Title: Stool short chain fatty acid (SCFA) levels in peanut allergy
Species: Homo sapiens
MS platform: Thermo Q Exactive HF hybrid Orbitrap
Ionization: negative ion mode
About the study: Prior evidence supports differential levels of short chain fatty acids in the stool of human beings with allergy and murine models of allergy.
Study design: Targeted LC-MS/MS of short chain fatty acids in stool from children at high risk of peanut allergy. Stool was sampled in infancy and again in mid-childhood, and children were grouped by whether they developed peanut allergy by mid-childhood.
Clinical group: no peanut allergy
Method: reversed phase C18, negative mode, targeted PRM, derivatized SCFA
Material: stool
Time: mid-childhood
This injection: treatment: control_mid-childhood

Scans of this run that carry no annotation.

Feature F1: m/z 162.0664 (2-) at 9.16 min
[[65.013,45] [65.997,22] [66.009,11] [67.029,26] [68.013,14] [81.044,17] [82.040,30] [91.029,33] [92.024,13] [93.044,13] [94.029,14] [105.045,13] [109.039,19] [120.056,81] [121.039,56] [121.051,57] [132.055,32] [134.035,12] [135.055,79] [135.066,13] [136.050,21] [162.066,100]]

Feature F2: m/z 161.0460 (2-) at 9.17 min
[[65.013,36] [65.997,16] [66.008,9] [91.029,25] [92.013,7] [92.024,10] [96.056,15] [98.023,7] [104.024,9] [106.040,17] [107.024,14] [118.040,12] [119.024,18] [119.060,27] [120.019,15] [120.055,14] [121.027,19] [132.980,13] [133.051,12] [134.035,100] [134.071,12] [161.046,38]]

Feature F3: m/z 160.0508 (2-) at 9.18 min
[[65.013,16] [65.997,9] [66.008,6] [81.044,5] [82.040,4] [91.029,21] [92.024,7] [105.045,6] [106.040,16] [118.029,6] [118.040,11] [119.024,15] [119.044,4] [120.032,9] [120.043,9] [130.040,7] [131.984,7] [132.055,7] [133.039,52] [133.051,100] [142.040,6] [160.050,37]]

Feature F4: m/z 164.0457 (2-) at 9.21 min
[[65.013,34] [65.997,51] [67.029,26] [81.045,43] [82.040,88] [83.024,53] [91.029,58] [94.040,26] [95.024,51] [106.040,30] [107.024,29] [109.040,42] [119.024,30] [120.056,40] [121.039,47] [121.051,56] [122.035,90] [122.055,36] [122.071,24] [136.050,30] [137.035,100] [164.045,83]]

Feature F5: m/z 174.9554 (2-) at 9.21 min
[[65.013,9] [65.997,5] [68.013,3] [81.045,4] [82.040,4] [91.029,7] [93.008,4] [105.044,6] [106.040,9] [107.024,6] [118.040,4] [118.965,21] [121.039,7] [132.056,6] [133.040,11] [133.051,6] [134.035,18] [145.051,3] [146.960,100] [148.051,27] [157.051,4] [174.955,10]]

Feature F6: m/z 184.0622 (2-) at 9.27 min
[[65.013,19] [67.029,3] [83.024,2] [86.023,2] [89.013,2] [90.008,3] [91.029,6] [97.329,2] [106.040,8] [113.034,2] [115.029,8] [116.024,3] [130.040,21] [131.035,4] [132.056,4] [142.040,7] [143.035,6] [144.043,9] [149.965,2] [157.051,100] [179.459,2] [184.063,18]]

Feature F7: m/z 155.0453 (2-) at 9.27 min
[[52.905,23] [53.952,19] [65.013,24] [69.483,18] [82.040,19] [83.024,46] [83.078,20] [83.442,23] [89.013,46] [91.521,20] [96.008,20] [98.023,40] [98.035,24] [101.014,43] [112.050,36] [113.034,36] [125.034,26] [128.025,100] [141.018,22]]

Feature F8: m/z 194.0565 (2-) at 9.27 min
[[68.013,81] [81.045,13] [82.040,34] [83.024,28] [87.548,12] [90.822,12] [91.029,100] [94.029,19] [97.039,19] [106.040,36] [109.040,25] [110.035,22] [112.038,13] [121.040,66] [121.049,12] [123.054,17] [124.050,30] [125.035,16] [149.035,14] [151.062,17] [152.046,17] [167.035,26]]

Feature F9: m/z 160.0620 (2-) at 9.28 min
[[65.013,13] [65.997,8] [66.008,7] [81.045,6] [89.013,4] [91.029,24] [92.024,4] [105.044,5] [106.040,18] [117.045,4] [118.029,5] [118.040,10] [119.024,12] [120.032,7] [120.043,7] [130.040,6] [131.983,8] [132.056,9] [133.039,53] [133.051,100] [142.040,4] [160.062,5]]

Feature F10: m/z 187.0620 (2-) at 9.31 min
[[65.013,26] [65.998,13] [66.009,15] [91.029,15] [105.045,11] [106.040,17] [118.040,12] [119.024,16] [121.051,41] [130.040,16] [132.056,12] [133.040,45] [133.051,12] [144.056,13] [145.039,9] [145.051,23] [146.035,17] [146.072,10] [147.043,10] [157.051,11] [160.050,100] [187.061,56]]

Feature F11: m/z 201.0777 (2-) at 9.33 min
[[65.013,35] [65.997,17] [82.040,34] [91.029,27] [92.024,16] [105.044,21] [106.040,31] [118.040,18] [119.024,15] [121.040,21] [130.040,21] [132.055,46] [133.039,27] [144.056,22] [147.055,29] [147.067,15] [156.056,16] [159.067,34] [160.051,33] [174.064,100] [174.079,25] [201.076,84]]

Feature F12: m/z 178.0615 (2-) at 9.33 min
[[65.013,26] [65.997,38] [67.029,32] [81.045,32] [82.040,100] [83.024,32] [95.024,33] [97.039,26] [105.045,25] [106.040,24] [107.024,30] [108.055,30] [109.039,37] [110.035,25] [119.024,34] [121.039,41] [136.050,68] [137.034,41] [148.050,32] [151.050,68] [151.062,43] [178.060,66]]

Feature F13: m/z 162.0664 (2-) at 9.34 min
[[65.013,50] [65.997,25] [67.029,25] [68.013,17] [81.045,34] [82.040,22] [91.029,35] [93.044,13] [105.045,14] [106.040,12] [109.039,19] [120.045,12] [120.055,76] [121.040,60] [121.051,62] [132.055,19] [134.034,14] [135.019,15] [135.055,87] [135.066,18] [136.050,21] [162.066,100]]

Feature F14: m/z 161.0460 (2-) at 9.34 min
[[65.013,35] [65.997,19] [66.008,10] [67.029,8] [91.029,26] [92.024,11] [96.056,16] [104.024,12] [104.985,8] [106.040,18] [107.024,14] [118.040,13] [119.024,16] [119.060,24] [120.019,15] [120.056,19] [121.027,19] [132.980,12] [133.051,11] [134.035,100] [134.071,11] [161.046,45]]

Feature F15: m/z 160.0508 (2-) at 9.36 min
[[65.013,13] [65.997,9] [66.008,10] [81.045,4] [89.013,5] [91.029,23] [92.013,4] [105.045,5] [106.040,16] [117.045,4] [118.029,5] [118.040,12] [119.024,14] [120.032,9] [120.043,10] [130.040,6] [131.984,6] [132.056,8] [133.040,51] [133.051,100] [142.041,5] [160.050,34]]

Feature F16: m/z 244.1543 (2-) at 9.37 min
[[92.025,1] [106.040,1] [107.036,1] [121.039,1] [122.024,3] [122.034,1] [137.035,31] [138.041,3] [150.019,1] [152.045,1] [153.052,12] [154.070,2] [178.025,2] [200.142,2] [201.148,4] [225.137,1] [226.142,1] [244.154,100]]

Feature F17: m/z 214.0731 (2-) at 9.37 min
[[65.013,40] [65.997,14] [82.040,17] [91.029,20] [92.024,17] [105.045,22] [106.040,43] [118.040,15] [130.040,26] [132.055,24] [134.035,18] [144.056,28] [145.051,18] [146.034,26] [148.051,15] [157.050,19] [160.051,65] [171.066,26] [172.062,23] [173.045,24] [187.062,100] [214.073,66]]

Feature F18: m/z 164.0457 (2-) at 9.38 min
[[65.013,35] [65.997,63] [66.008,29] [67.029,25] [81.044,39] [82.040,89] [83.024,53] [91.029,74] [94.028,26] [95.024,58] [105.044,24] [106.039,32] [109.040,38] [120.055,32] [121.039,49] [121.049,51] [122.034,75] [122.054,36] [123.055,31] [136.050,28] [137.035,100] [164.045,88]]

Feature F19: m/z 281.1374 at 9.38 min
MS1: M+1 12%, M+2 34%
[[82.040,2] [83.024,3] [105.044,2] [106.039,3] [133.886,2] [137.034,9] [153.052,7] [154.897,2] [245.160,100] [254.104,4]]

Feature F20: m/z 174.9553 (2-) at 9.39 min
[[65.013,9] [65.997,4] [82.040,4] [91.029,6] [92.024,4] [105.045,6] [106.040,9] [107.024,6] [118.040,4] [118.965,19] [121.040,8] [130.040,3] [132.056,7] [133.040,11] [133.051,7] [134.035,17] [145.051,4] [146.960,100] [147.067,4] [148.051,29] [157.051,4] [174.955,9]]

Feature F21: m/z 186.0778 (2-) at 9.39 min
[[65.013,36] [66.009,10] [77.013,7] [81.044,7] [89.013,5] [91.029,18] [105.045,5] [106.040,24] [116.025,8] [117.045,24] [118.040,14] [120.055,23] [121.051,100] [132.055,39] [143.035,5] [144.043,10] [144.055,51] [145.051,26] [146.059,6] [159.031,5] [159.067,88] [186.079,55]]

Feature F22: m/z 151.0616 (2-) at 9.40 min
[[65.013,30] [65.997,14] [67.029,32] [68.013,18] [81.045,33] [82.028,16] [82.040,60] [83.024,100] [94.040,32] [96.019,14] [108.056,25] [109.039,93] [109.051,18] [110.024,25] [110.035,36] [121.040,17] [121.050,20] [124.040,17] [124.050,70] [133.040,16] [133.050,15] [151.062,30]]

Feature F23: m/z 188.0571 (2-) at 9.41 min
[[65.013,67] [65.997,37] [66.008,31] [82.040,58] [91.029,38] [92.024,36] [106.040,42] [118.040,56] [119.024,28] [120.055,38] [122.035,36] [133.051,25] [134.034,55] [145.051,46] [146.035,25] [146.071,64] [147.066,30] [148.038,22] [161.033,23] [161.046,100] [161.082,39] [188.060,68]]

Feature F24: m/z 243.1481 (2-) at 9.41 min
[[81.045,2] [82.040,3] [83.024,1] [106.040,2] [107.037,2] [121.050,1] [122.023,3] [132.056,2] [133.040,2] [133.051,1] [137.035,29] [138.041,3] [152.045,2] [153.052,11] [153.065,2] [160.051,2] [178.024,1] [199.135,1] [200.141,4] [216.089,3] [226.152,2] [243.148,100]]

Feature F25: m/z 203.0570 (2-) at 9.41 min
[[65.013,86] [65.997,74] [81.045,62] [82.040,64] [91.029,54] [105.045,64] [106.040,88] [109.039,45] [120.055,64] [132.056,76] [133.040,96] [133.051,76] [134.035,67] [134.071,40] [135.055,45] [148.051,49] [149.035,53] [161.082,66] [162.066,49] [176.045,100] [176.081,93] [203.057,93]]

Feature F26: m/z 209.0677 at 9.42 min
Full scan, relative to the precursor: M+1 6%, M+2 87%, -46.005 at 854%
[[65.013,66] [68.013,40] [81.044,35] [82.040,47] [83.024,63] [86.024,39] [95.024,66] [97.040,47] [109.040,100] [116.025,37] [126.019,80] [139.050,40] [155.036,62] [182.047,90] [182.072,80]]

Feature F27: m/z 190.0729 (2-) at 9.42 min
[[65.013,50] [65.997,29] [67.029,27] [81.045,19] [82.040,90] [83.024,23] [95.024,19] [102.948,24] [106.040,35] [107.024,100] [120.055,57] [121.051,49] [122.035,44] [133.040,23] [133.051,34] [135.056,21] [136.051,36] [147.067,51] [148.050,88] [163.050,29] [163.062,61] [190.076,47]]

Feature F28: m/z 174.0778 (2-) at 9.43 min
[[65.013,20] [65.997,6] [66.009,8] [82.040,14] [91.029,14] [92.024,6] [105.044,13] [106.040,19] [118.965,21] [120.019,6] [120.056,7] [131.035,6] [132.055,29] [133.040,15] [133.051,13] [134.058,19] [146.071,6] [146.960,100] [147.019,6] [147.031,10] [147.055,15] [147.067,33]]

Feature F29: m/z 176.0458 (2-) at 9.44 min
[[65.013,69] [65.997,39] [66.009,37] [68.013,35] [81.045,49] [82.040,54] [91.029,39] [92.024,38] [93.008,26] [96.008,26] [105.045,27] [106.040,63] [107.024,33] [122.035,27] [133.051,28] [134.035,100] [134.071,58] [148.050,51] [149.036,58] [149.045,69] [149.071,26] [176.044,69]]

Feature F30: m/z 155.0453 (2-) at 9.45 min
[[54.867,14] [58.029,20] [65.013,18] [67.029,18] [76.376,14] [82.040,18] [83.024,17] [84.044,26] [89.013,29] [96.007,16] [97.140,17] [98.023,17] [101.013,37] [102.519,16] [112.050,26] [113.071,21] [114.008,16] [128.025,100]]
